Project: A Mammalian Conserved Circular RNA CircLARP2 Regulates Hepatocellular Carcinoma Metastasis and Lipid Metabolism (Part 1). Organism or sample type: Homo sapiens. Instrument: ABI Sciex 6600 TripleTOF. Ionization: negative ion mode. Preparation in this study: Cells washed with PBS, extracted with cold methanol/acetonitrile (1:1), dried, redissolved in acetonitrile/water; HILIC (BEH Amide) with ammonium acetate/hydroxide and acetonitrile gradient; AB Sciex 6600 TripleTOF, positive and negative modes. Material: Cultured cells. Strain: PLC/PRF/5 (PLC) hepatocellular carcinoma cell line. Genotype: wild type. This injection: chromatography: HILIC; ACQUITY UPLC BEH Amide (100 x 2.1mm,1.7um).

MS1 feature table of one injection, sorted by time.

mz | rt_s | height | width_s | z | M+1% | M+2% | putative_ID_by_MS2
258.038 | 286 | 5.8e4 | 3 | - | - | - |
246.021 | 286 | 2.4e4 | 6 | 1 | 8 | 10 |
60.017 | 287 | 2.3e4 | 38 | - | - | - |
842.836 | 289 | 2.4e4 | 5 | 1 | 28 | 74 |
156.990 | 290 | 1.1e6 | 10 | 1 | 3 | 6 |
646.876 | 290 | 8.7e4 | 8 | 1 | 15 | 48 |
450.921 | 290 | 2.5e5 | 8 | 1 | 9 | 27 |
254.968 | 290 | 2.0e5 | 9 | 1 | 6 | 15 |
548.899 | 290 | 9.7e4 | 8 | 1 | 13 | 32 |
744.854 | 290 | 4.8e4 | 7 | 1 | 24 | 60 |
842.828 | 290 | 2.8e4 | 8 | 1 | 24 | 63 |
940.807 | 290 | 1.4e4 | 7 | 1 | 30 | 76 |
352.944 | 291 | 5.1e5 | 9 | 1 | 8 | 19 |
181.071 | 291 | 7.0e4 | 13 | - | - | - | C6H14O6 [M-H]-
703.935 | 291 | 2.7e4 | 7 | 1 | 20 | 50 |
801.914 | 291 | 1.6e4 | 8 | 1 | 23 | 72 |
473.995 | 291 | 9.7e3 | 6 | - | - | - |
609.931 | 292 | 3.6e4 | 6 | 1 | 24 | 37 |
805.883 | 292 | 1.3e4 | 6 | 1 | 28 | 48 |
607.955 | 292 | 1.2e4 | 7 | - | - | - |
214.048 | 292 | 2.9e5 | 7 | 1 | 7 | 7 |
413.976 | 292 | 9.1e4 | 7 | 1 | 14 | 22 |
316.001 | 292 | 8.9e4 | 5 | 1 | 12 | 16 |
312.025 | 292 | 4.3e4 | 6 | 1 | 11 | 16 |
437.051 | 292 | 3.0e4 | 6 | 1 | 22 | 18 |
707.909 | 292 | 2.9e4 | 6 | 1 | 20 | 37 |
471.034 | 292 | 2.7e4 | 5 | 1 | 19 | - |
475.009 | 292 | 1.9e4 | 6 | - | - | - |
163.041 | 292 | 1.7e4 | 7 | 1 | 9 | - |
373.054 | 292 | 1.2e4 | 5 | - | - | - |
399.096 | 292 | 1.1e4 | 7 | - | - | - |
666.989 | 292 | 1.1e4 | 5 | 1 | 24 | 43 |
116.071 | 293 | 3.2e5 | 7 | 1 | 5 | - |
218.023 | 293 | 1.8e5 | 6 | 1 | 11 | 8 |
278.044 | 293 | 1.2e5 | 6 | 1 | 13 | 9 |
410.002 | 293 | 1.0e5 | 7 | 1 | 12 | 21 |
315.998 | 293 | 9.3e4 | 6 | - | - | - |
511.952 | 293 | 6.7e4 | 7 | 1 | 18 | 31 |
507.978 | 293 | 6.3e4 | 7 | 1 | 15 | 31 |
467.061 | 293 | 1.7e4 | 7 | 1 | 16 | 29 |
